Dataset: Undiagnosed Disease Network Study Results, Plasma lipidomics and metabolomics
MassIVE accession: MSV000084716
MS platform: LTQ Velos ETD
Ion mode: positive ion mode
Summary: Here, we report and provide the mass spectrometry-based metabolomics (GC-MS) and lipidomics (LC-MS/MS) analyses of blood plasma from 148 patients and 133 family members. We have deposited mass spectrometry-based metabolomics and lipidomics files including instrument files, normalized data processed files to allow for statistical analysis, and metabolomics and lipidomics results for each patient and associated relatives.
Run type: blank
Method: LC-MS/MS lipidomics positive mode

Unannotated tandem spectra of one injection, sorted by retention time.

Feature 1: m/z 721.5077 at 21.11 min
m/e, int
255.2906, 34
269.3114, 34
283.3292, 73
284.2440, 30
591.2731, 35
661.6259, 58
663.3258, 48
703.0838, 63
703.7650, 100
704.6226, 25

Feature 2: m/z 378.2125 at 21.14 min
m/e, int
97.0940, 21
101.1194, 14
111.1354, 14
141.0941, 16
157.1438, 31
248.1994, 16
318.1579, 21
343.1339, 26
360.3035, 100
361.2165, 75

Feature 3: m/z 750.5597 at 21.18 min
m/e, int
269.2944, 27
283.1960, 33
663.5588, 99
689.8508, 27
690.6862, 24
692.7655, 24
715.6346, 24
731.5724, 42
732.6253, 100
733.6044, 57

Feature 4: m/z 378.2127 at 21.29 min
m/e, int
99.0998, 29
113.0886, 17
115.1243, 23
123.1279, 15
141.1033, 20
157.0693, 24
318.1271, 39
343.1628, 15
360.2553, 100
361.1947, 65

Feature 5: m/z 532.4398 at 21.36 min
m/e, int
345.2982, 5
346.2626, 5
472.0780, 7
497.2648, 13
514.3107, 31
515.3763, 100

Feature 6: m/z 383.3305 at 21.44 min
m/e, int
239.2521, 12
251.1113, 12
253.1721, 20
295.1413, 21
309.2199, 10
323.1919, 28
327.1356, 94
337.1836, 13
347.2213, 13
365.2866, 100

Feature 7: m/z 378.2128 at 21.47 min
m/e, int
97.0463, 19
98.9766, 25
113.0059, 18
115.1391, 16
157.0198, 22
318.1902, 26
343.2510, 20
359.2944, 17
360.2871, 100
361.1668, 62

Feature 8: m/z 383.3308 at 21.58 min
m/e, int
137.0605, 9
239.1279, 8
253.1045, 20
267.1281, 8
295.1572, 18
309.1716, 8
323.2330, 29
327.0962, 78
347.2973, 10
365.3121, 100

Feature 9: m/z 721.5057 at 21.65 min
m/e, int
283.2614, 47
591.4250, 48
647.4727, 28
661.5286, 100
663.4344, 35
675.5190, 23
694.6295, 31
702.9710, 40
703.6494, 98
704.5933, 36

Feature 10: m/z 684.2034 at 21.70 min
m/e, int
149.0452, 21
221.0849, 45
225.0434, 23
239.0953, 15
281.0516, 16
341.0186, 88
355.0708, 94
359.0291, 77
400.9855, 14
429.0894, 100

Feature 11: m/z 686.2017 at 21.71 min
m/e, int
221.0846, 58
341.0181, 64
343.0159, 71
355.0705, 71
356.0708, 46
357.0682, 77
359.0288, 60
361.0266, 63
429.0888, 53
431.0874, 100

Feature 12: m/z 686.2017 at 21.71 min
m/e, int
341.0744, 8
342.1170, 5
343.0303, 8
355.1122, 13
356.1187, 8
357.1337, 16
429.1300, 49
430.2048, 42
431.0928, 100

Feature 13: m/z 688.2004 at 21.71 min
m/e, int
221.0848, 46
343.0162, 92
344.0165, 41
357.0684, 100
358.0683, 47
359.0622, 40
361.0268, 81
431.0877, 100
432.0872, 59
433.0854, 71

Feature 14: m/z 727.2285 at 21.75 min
m/e, int
481.4500, 19
483.3170, 20
597.4569, 32
611.3260, 26
639.5870, 19
667.1320, 44
669.6246, 20
708.9645, 49
709.7317, 100
710.5912, 41

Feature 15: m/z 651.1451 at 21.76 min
m/e, int
407.3245, 19
551.3602, 21
563.3763, 20
590.7531, 31
591.4802, 54
593.3727, 32
607.3099, 23
608.6913, 57
632.6821, 39
633.5323, 100

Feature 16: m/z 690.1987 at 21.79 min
m/e, int
343.0757, 9
345.1384, 10
357.0959, 12
359.0804, 17
430.1557, 10
431.1472, 37
432.1170, 43
433.1089, 100
434.1050, 41
435.1880, 46

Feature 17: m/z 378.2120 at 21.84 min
m/e, int
97.0386, 18
99.0085, 29
115.0986, 24
157.0944, 24
318.0551, 36
334.2193, 17
343.1790, 18
359.4427, 18
360.2686, 100
361.1357, 83

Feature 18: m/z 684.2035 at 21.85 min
m/e, int
149.0452, 21
221.0848, 47
225.0434, 27
239.0954, 16
281.0516, 16
341.0185, 89
355.0708, 93
359.0291, 78
400.9854, 13
429.0893, 100

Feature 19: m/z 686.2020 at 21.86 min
m/e, int
221.0847, 46
341.0189, 58
343.0162, 67
355.0709, 58
356.0706, 37
357.0683, 69
359.0285, 54
361.0262, 58
429.0887, 42
431.0874, 100

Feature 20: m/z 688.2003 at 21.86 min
m/e, int
221.0846, 44
223.0806, 42
343.0165, 94
344.0161, 40
357.0683, 100
359.0617, 47
361.0272, 100
431.0866, 84
432.0896, 53
433.0852, 78

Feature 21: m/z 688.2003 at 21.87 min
m/e, int
357.1323, 20
358.1599, 11
359.2437, 10
429.1272, 15
430.0890, 27
431.0560, 100
432.0976, 62
433.0906, 96
670.6089, 14
671.5300, 22

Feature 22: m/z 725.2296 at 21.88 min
m/e, int
595.4306, 21
637.4780, 18
664.7941, 20
665.5731, 30
666.6542, 25
667.4978, 20
706.7617, 54
707.6277, 100
708.6647, 21
716.0575, 23

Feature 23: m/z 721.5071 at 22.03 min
m/e, int
283.2349, 4
591.4529, 5
660.7582, 3
661.4717, 11
685.5192, 4
694.6372, 6
702.8970, 7
703.6304, 12
704.5954, 5
721.5162, 100

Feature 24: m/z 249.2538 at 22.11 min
m/e, int
118.0904, 28
132.1181, 100
203.2021, 5
231.1304, 19

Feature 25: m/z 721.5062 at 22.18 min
m/e, int
283.3323, 26
465.1658, 26
591.4702, 30
647.5039, 19
661.4725, 60
663.4259, 19
677.3733, 17
694.6582, 27
703.4208, 100
704.4585, 34

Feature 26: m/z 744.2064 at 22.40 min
m/e, int
149.0451, 61
221.0847, 46
225.0433, 28
281.0514, 100
299.0621, 75
341.0182, 76
344.9769, 20
355.0703, 47
359.0288, 57
415.0372, 66

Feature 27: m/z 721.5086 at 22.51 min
m/e, int
283.2712, 23
465.4111, 37
591.3806, 32
661.4795, 76
663.5486, 24
677.4159, 19
694.7098, 48
702.9016, 24
703.6606, 100
704.5760, 26

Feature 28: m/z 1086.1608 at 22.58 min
m/e, int
965.2458, 5
1025.9427, 6
1053.1704, 75
1068.1763, 16
1069.1927, 100

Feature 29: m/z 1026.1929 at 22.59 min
m/e, int
149.0450, 74
221.0845, 51
400.9860, 25
460.9512, 33
535.9697, 32
594.9368, 26
595.9373, 36
655.9030, 28
728.9279, 41
729.9229, 100

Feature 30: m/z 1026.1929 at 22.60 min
m/e, int
906.1306, 16
994.0920, 100
1010.0826, 27

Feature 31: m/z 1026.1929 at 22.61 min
m/e, int
149.0450, 70
221.0846, 43
225.0431, 17
400.9854, 23
460.9519, 32
534.9708, 32
594.9370, 50
654.9045, 29
728.9236, 100
742.9744, 26

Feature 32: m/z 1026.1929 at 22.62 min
m/e, int
905.1042, 18
993.1219, 100
1009.0679, 25

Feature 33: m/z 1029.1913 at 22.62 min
m/e, int
908.1855, 13
996.1296, 100
1011.6517, 9
1012.2837, 20

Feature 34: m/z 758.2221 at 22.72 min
m/e, int
149.0452, 63
221.0849, 50
225.0435, 32
281.0516, 100
299.0623, 80
341.0186, 69
355.0709, 47
359.0292, 61
415.0376, 61
429.0895, 19

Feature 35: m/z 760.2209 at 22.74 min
m/e, int
149.0451, 92
221.0847, 58
281.0515, 100
282.0520, 39
283.0488, 44
299.0623, 81
341.0183, 58
359.0290, 48
361.0269, 40
417.0360, 49

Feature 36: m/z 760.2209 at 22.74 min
m/e, int
281.0538, 71
282.0884, 29
283.0680, 37
299.0647, 16
429.1422, 27
430.1554, 24
431.1253, 44
503.1248, 46
504.1533, 45
505.1524, 100

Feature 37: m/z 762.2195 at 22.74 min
m/e, int
149.0451, 100
221.0847, 59
281.0513, 71
282.0522, 50
283.0486, 94
299.0621, 65
301.0595, 72
343.0160, 69
361.0266, 57
417.0362, 59

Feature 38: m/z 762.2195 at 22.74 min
m/e, int
281.0415, 59
282.0732, 46
283.0428, 82
431.1288, 53
432.0903, 29
433.1108, 30
504.1581, 29
505.1251, 100
506.1271, 72
507.1045, 89

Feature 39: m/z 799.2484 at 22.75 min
m/e, int
547.3812, 18
553.4555, 20
669.4636, 25
739.4340, 50
740.5010, 18
741.5179, 19
763.4232, 40
780.8361, 100
781.7668, 73
790.3875, 23

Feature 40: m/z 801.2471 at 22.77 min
m/e, int
499.3710, 25
671.2929, 24
711.4584, 22
717.0924, 26
740.7449, 21
741.6089, 31
765.7086, 23
774.1604, 21
782.7115, 60
783.7488, 100

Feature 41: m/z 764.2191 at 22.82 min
m/e, int
282.0848, 35
283.0545, 80
284.0520, 44
432.1153, 37
433.0905, 49
505.1597, 38
506.1619, 58
507.1371, 100
508.1348, 64
509.1088, 48

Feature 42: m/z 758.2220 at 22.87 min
m/e, int
149.0451, 60
221.0847, 45
225.0433, 29
239.0954, 19
281.0514, 100
299.0622, 74
341.0182, 67
355.0706, 48
359.0290, 58
415.0372, 56

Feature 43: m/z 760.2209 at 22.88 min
m/e, int
149.0451, 90
221.0844, 58
281.0514, 100
282.0520, 38
283.0487, 45
299.0620, 73
341.0182, 44
359.0288, 41
415.0365, 39
417.0357, 43

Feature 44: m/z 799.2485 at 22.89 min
m/e, int
525.5596, 17
547.4341, 24
738.3809, 25
739.5305, 64
741.5135, 21
763.7141, 37
764.7036, 17
780.8683, 100
781.6783, 90
782.6045, 26

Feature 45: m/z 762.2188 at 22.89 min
m/e, int
281.1448, 51
282.0579, 36
283.0371, 66
431.1073, 50
432.1236, 29
433.1104, 34
505.1718, 100
506.1404, 49
507.1782, 82
744.7080, 28

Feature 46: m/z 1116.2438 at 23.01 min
m/e, int
905.2307, 21
993.2023, 83
1009.2462, 54
1055.7882, 20
1056.4958, 22
1067.3031, 60
1081.2312, 44
1083.4404, 16
1097.9930, 38
1099.0900, 100

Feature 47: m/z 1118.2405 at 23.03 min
m/e, int
994.2217, 36
995.2695, 100
1011.2373, 77
1057.7783, 48
1069.3033, 87
1082.0422, 43
1083.2317, 68
1099.8939, 83
1100.6870, 80
1101.3691, 85

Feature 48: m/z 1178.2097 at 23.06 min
m/e, int
683.4818, 34
698.6919, 25
737.0129, 22
906.0878, 25
1065.9126, 33
1118.0885, 64
1122.4772, 24
1129.4340, 26
1159.9407, 100
1161.0938, 77

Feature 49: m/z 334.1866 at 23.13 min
m/e, int
101.1274, 18
157.1249, 21
169.1004, 20
171.1521, 24
215.0917, 45
271.0393, 16
274.2211, 17
299.1089, 16
316.1878, 88
317.1428, 100

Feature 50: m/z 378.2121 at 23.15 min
m/e, int
97.1248, 15
115.1011, 16
123.1022, 15
157.0865, 26
248.2411, 13
318.1220, 48
343.1453, 22
359.3595, 23
360.2797, 100
361.1762, 80

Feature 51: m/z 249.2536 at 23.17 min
m/e, int
118.1336, 24
132.0959, 100
231.1441, 20

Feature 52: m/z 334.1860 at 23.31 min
m/e, int
97.0594, 16
101.1208, 22
169.1481, 23
171.1452, 17
215.1835, 45
274.1903, 21
298.3003, 11
299.2450, 17
316.2888, 100
317.2436, 92

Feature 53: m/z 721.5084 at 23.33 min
m/e, int
283.3126, 20
465.3740, 19
591.4444, 24
633.4733, 16
661.3206, 89
663.4891, 20
694.5852, 27
702.8146, 39
703.6124, 100
704.6217, 29

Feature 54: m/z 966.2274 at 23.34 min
m/e, int
149.0451, 84
221.0847, 74
225.0432, 29
239.0953, 23
311.2946, 32
400.9847, 20
460.9511, 31
534.9707, 52
594.9372, 69
668.9573, 100

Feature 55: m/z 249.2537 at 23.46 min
m/e, int
118.1337, 26
132.1281, 100
231.1277, 18

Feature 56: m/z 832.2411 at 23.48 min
m/e, int
149.0451, 32
221.0844, 38
239.0950, 17
281.0515, 39
285.0096, 14
299.0620, 30
341.0169, 26
355.0709, 100
359.0282, 22
415.0360, 21

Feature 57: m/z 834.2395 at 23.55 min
m/e, int
149.0450, 49
221.0845, 63
225.0432, 29
239.0953, 25
281.0511, 53
285.0098, 28
299.0621, 41
355.0703, 100
356.0710, 46
357.0681, 65

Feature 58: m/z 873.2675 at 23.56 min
m/e, int
463.3210, 20
575.5602, 40
743.3995, 19
784.3145, 20
812.8389, 35
813.7353, 45
837.6880, 32
854.9846, 57
855.7498, 100
856.6978, 65

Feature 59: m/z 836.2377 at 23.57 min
m/e, int
149.0448, 52
221.0843, 53
223.0811, 32
281.0512, 37
283.0484, 39
299.0615, 33
355.0702, 52
356.0706, 55
357.0676, 100
358.0685, 40

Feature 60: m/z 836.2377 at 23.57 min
m/e, int
281.0942, 14
283.0479, 17
355.0876, 52
356.1052, 50
357.0559, 100
358.0726, 40
359.0620, 29
431.1373, 17
505.1140, 19
507.1946, 15

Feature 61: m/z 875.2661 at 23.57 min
m/e, int
576.5780, 42
647.4579, 52
657.6437, 31
723.4716, 35
745.6226, 52
759.8208, 33
836.7710, 34
839.9494, 31
856.7552, 89
857.8223, 100

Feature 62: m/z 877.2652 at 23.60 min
m/e, int
311.2371, 43
577.5142, 100
603.6409, 30
604.5856, 29
817.7478, 23
833.2957, 29
849.9151, 26
859.0935, 86
859.7893, 83
860.7360, 42

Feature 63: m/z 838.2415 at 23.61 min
m/e, int
149.0449, 54
151.0419, 31
221.0849, 39
223.0814, 42
283.0492, 38
301.0593, 40
356.0716, 40
357.0684, 100
358.0687, 58
359.0658, 54

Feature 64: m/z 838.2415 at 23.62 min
m/e, int
283.0634, 24
355.1131, 26
356.0907, 35
357.0432, 100
358.0560, 62
359.0336, 77
360.0465, 23
433.0790, 14
507.0794, 19
821.0069, 26

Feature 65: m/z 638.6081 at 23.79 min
m/e, int
283.2601, 64
311.3215, 76
356.3700, 4
620.5340, 5
638.6005, 100

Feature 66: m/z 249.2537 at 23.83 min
m/e, int
118.1009, 27
132.1344, 100
231.1328, 20

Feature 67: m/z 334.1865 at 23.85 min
m/e, int
99.0363, 16
115.0574, 19
169.0555, 18
215.1909, 55
274.1041, 21
276.1848, 15
298.2382, 15
299.1303, 25
316.2323, 100
317.1848, 87

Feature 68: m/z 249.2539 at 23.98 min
m/e, int
132.1465, 100
231.1646, 15

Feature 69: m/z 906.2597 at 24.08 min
m/e, int
149.0452, 41
221.0849, 68
225.0435, 38
281.0516, 47
285.0101, 28
299.0623, 37
341.0186, 78
355.0708, 100
359.0291, 64
429.0893, 33

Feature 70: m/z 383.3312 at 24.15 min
m/e, int
123.0964, 8
247.2360, 10
253.1384, 14
295.1288, 15
309.2209, 8
323.2130, 22
325.2555, 9
327.1062, 38
347.2936, 10
365.2487, 100

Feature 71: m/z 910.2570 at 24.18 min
m/e, int
149.0450, 82
221.0849, 92
225.0432, 62
341.0179, 56
343.0162, 71
355.0709, 66
356.0710, 67
357.0684, 100
359.0301, 47
361.0269, 67

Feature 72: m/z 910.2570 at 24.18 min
m/e, int
355.0772, 29
356.1187, 27
357.1176, 48
358.1091, 16
359.0915, 15
429.1707, 41
430.1343, 50
431.1255, 100
432.1345, 45
433.1135, 40

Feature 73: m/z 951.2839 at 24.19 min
m/e, int
548.8206, 20
659.7505, 28
663.6114, 28
677.8298, 25
680.5082, 19
890.8070, 28
891.5233, 26
916.7898, 27
932.9360, 37
933.7894, 100

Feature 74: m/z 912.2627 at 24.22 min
m/e, int
896.1923, 100

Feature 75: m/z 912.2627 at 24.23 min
m/e, int
356.0860, 26
357.0952, 58
358.1003, 37
359.0864, 34
430.1021, 35
431.1026, 100
432.1017, 84
433.1138, 80
434.1027, 36
895.1506, 28

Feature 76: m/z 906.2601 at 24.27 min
m/e, int
149.0451, 45
221.0847, 68
225.0434, 39
281.0514, 45
285.0099, 27
299.0621, 40
341.0183, 74
355.0706, 100
359.0290, 67
429.0891, 33

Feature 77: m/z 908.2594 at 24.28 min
m/e, int
149.0450, 79
221.0844, 95
225.0433, 62
281.0515, 59
299.0618, 44
341.0182, 76
355.0704, 100
356.0710, 48
357.0686, 55
359.0293, 72

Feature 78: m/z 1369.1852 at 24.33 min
m/e, int
1249.1085, 12
1337.0079, 100
1353.0465, 11

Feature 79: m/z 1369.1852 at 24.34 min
m/e, int
1248.1816, 18
1335.6289, 28
1336.2491, 100
1350.7971, 4
1352.1351, 13
1369.1906, 8

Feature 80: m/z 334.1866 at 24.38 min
m/e, int
113.0373, 16
115.1266, 17
131.1563, 17
169.1354, 27
171.1877, 18
215.1226, 54
298.3534, 19
299.2546, 20
316.2764, 96
317.1962, 100

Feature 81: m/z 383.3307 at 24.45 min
m/e, int
123.0410, 9
157.1259, 9
163.0880, 10
253.1598, 17
295.2632, 16
311.3806, 15
323.2033, 32
325.1526, 11
327.1535, 38
365.2855, 100

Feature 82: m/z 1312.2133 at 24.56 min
m/e, int
1103.1172, 6
1117.2688, 5
1190.3595, 12
1191.2102, 36
1277.7715, 6
1278.6022, 19
1279.2478, 100
1294.3051, 12
1295.1924, 39

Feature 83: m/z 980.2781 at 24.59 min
m/e, int
149.0452, 79
221.0848, 95
225.0435, 61
281.0516, 100
285.0101, 36
299.0623, 80
341.0185, 90
355.0707, 95
359.0291, 84
415.0374, 50

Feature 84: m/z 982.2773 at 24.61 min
m/e, int
149.0450, 99
221.0844, 94
225.0436, 64
239.0963, 37
281.0512, 100
282.0516, 34
299.0623, 67
341.0185, 59
355.0702, 78
359.0294, 56

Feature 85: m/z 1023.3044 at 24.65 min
m/e, int
664.2167, 13
962.7700, 25
963.6183, 20
964.8648, 16
965.8140, 24
979.7554, 13
986.7798, 20
987.7505, 46
1004.8325, 100
1005.7079, 86

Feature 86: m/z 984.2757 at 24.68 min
m/e, int
281.1497, 58
283.1401, 53
357.0875, 43
429.1450, 52
430.1224, 54
431.0865, 100
432.1133, 56
505.1454, 94
506.1477, 60
507.1191, 45

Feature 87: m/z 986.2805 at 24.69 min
m/e, int
281.0316, 46
283.0739, 74
357.0586, 53
431.1168, 100
432.1400, 87
433.0930, 94
505.1432, 84
506.1486, 78
507.1359, 87
969.1690, 59

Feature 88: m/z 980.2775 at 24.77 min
m/e, int
149.0450, 77
221.0846, 100
225.0431, 59
239.0953, 35
281.0512, 99
299.0619, 83
341.0180, 89
355.0705, 90
359.0287, 76
415.0367, 49

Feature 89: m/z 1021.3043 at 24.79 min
m/e, int
663.7573, 20
664.7872, 41
749.2567, 22
937.4390, 45
962.0778, 40
964.1179, 38
976.8774, 23
1004.1552, 100
1004.9564, 64
1005.9266, 21

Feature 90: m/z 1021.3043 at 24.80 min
m/e, int
663.7528, 100
719.9218, 27
936.6080, 18
958.7009, 17
960.7986, 35
961.6680, 39
962.6326, 17
1002.8206, 66
1003.8923, 52
1005.0319, 18

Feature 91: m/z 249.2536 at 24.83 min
m/e, int
118.1271, 28
132.1109, 100
231.1302, 15

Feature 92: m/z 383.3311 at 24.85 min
m/e, int
239.1944, 10
253.1435, 18
295.1581, 14
309.2190, 9
323.1366, 26
325.1487, 9
327.0931, 28
337.2328, 11
347.2443, 9
365.2859, 100

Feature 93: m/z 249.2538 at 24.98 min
m/e, int
118.1290, 29
132.0996, 100
231.1346, 12

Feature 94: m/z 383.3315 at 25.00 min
m/e, int
137.1630, 8
247.2753, 8
253.1342, 14
295.1325, 18
323.2374, 26
325.1736, 8
327.0830, 28
337.2618, 8
347.3729, 11
365.2757, 100

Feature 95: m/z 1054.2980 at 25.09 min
m/e, int
149.0450, 78
221.0846, 93
225.0435, 54
281.0514, 77
285.0095, 36
299.0618, 63
341.0179, 63
355.0705, 100
356.0707, 50
359.0290, 52

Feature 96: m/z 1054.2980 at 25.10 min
m/e, int
149.0450, 65
221.0846, 80
225.0431, 50
281.0514, 77
285.0100, 32
299.0622, 62
341.0181, 51
355.0705, 100
359.0290, 49
415.0377, 34

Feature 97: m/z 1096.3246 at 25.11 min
m/e, int
712.9783, 39
782.9265, 56
948.7882, 40
1026.4606, 39
1050.6956, 41
1052.7844, 52
1060.4772, 54
1077.3381, 41
1078.9860, 100
1079.7755, 80

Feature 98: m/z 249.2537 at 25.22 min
m/e, int
118.1381, 28
132.1158, 100
231.1573, 15

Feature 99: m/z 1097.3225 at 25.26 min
m/e, int
967.9592, 26
1009.0394, 24
1037.1742, 41
1038.0383, 50
1039.0281, 28
1039.7717, 27
1061.1228, 30
1075.1674, 27
1079.1998, 94
1080.1442, 100

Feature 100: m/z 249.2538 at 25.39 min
m/e, int
118.1080, 29
132.1214, 100
231.1494, 14

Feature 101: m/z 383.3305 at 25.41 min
m/e, int
239.1751, 8
253.1531, 13
295.1844, 15
323.2716, 22
325.2534, 8
327.1159, 28
337.2934, 13
347.2011, 9
365.2780, 100
366.1253, 7

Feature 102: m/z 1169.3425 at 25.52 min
m/e, int
339.4165, 85
523.5093, 56
779.5584, 60
915.7050, 100
969.3795, 49
1122.8192, 75
1140.6229, 60
1141.7235, 71
1147.1395, 48
1152.9598, 96

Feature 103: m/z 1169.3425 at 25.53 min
m/e, int
564.4664, 58
798.2272, 54
799.1403, 67
887.4731, 68
936.9648, 43
939.0881, 76
1109.4681, 65
1151.0958, 61
1151.9015, 100
1164.1371, 47

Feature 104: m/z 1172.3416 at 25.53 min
m/e, int
662.8531, 48
857.7802, 38
871.1223, 62
917.8447, 41
1056.7058, 41
1084.7998, 100
1094.4600, 47
1136.3157, 77
1138.8021, 64
1154.0271, 40

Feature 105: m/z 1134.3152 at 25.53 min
m/e, int
355.0634, 51
356.0702, 39
357.0697, 80
358.0491, 42
359.0556, 34
429.1116, 43
430.0756, 41
431.1162, 100
432.0648, 59
433.0818, 50

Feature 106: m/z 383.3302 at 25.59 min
m/e, int
239.2908, 1
247.2954, 1
253.2027, 1
295.2272, 2
323.1584, 4
327.0780, 3
347.2701, 1
365.2611, 10
366.2365, 1
383.3338, 100

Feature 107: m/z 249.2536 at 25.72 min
m/e, int
118.1240, 29
132.1113, 100
231.1793, 14

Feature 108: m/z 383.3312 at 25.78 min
m/e, int
157.1362, 9
239.2375, 12
247.2212, 11
253.1672, 17
295.2813, 14
309.1930, 9
323.1793, 30
327.1564, 29
365.3020, 100
366.2424, 9

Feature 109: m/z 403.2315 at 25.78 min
m/e, int
283.2636, 100
284.2670, 23
384.2285, 9

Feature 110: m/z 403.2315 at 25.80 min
m/e, int
283.2831, 100
284.2454, 32
329.1037, 51
343.2150, 7
361.4161, 5
367.4470, 4
385.2889, 31
386.2197, 9

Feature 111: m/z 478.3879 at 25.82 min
m/e, int
391.2507, 8
418.2283, 15
419.2458, 13
421.2462, 7
442.2939, 6
443.3322, 13
459.2536, 10
460.3292, 47
461.2553, 54
478.3818, 100

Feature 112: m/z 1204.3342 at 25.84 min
m/e, int
281.0284, 34
341.0507, 23
355.0544, 66
357.0640, 21
429.0890, 100
430.2035, 38
431.0945, 38
503.0839, 38
504.1227, 27
1187.1732, 34

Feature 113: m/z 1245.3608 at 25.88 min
m/e, int
307.2155, 38
683.3020, 43
693.5198, 35
749.6349, 37
806.1378, 28
925.0654, 42
987.0083, 30
1066.1835, 64
1227.1643, 100
1228.6329, 29

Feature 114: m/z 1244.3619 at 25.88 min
m/e, int
756.7662, 32
1001.8640, 22
1056.3550, 27
1109.0750, 42
1144.0990, 19
1199.8759, 20
1208.2837, 22
1210.2787, 34
1226.1406, 100
1227.3315, 48

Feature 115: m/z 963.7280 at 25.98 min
m/e, int
165.1277, 10
235.1698, 7
291.2322, 100
292.2354, 6
347.2585, 13
655.4938, 5

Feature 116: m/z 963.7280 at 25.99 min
m/e, int
291.1984, 23
347.2524, 15
655.4832, 100
945.8177, 25
946.8126, 6

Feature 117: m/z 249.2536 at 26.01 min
m/e, int
118.1362, 28
132.1315, 100
231.1281, 15

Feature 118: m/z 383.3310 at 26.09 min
m/e, int
123.0421, 8
247.1703, 10
253.2137, 14
295.2133, 17
323.1604, 25
325.2013, 9
327.0822, 32
347.2786, 9
365.2639, 100
366.2418, 11
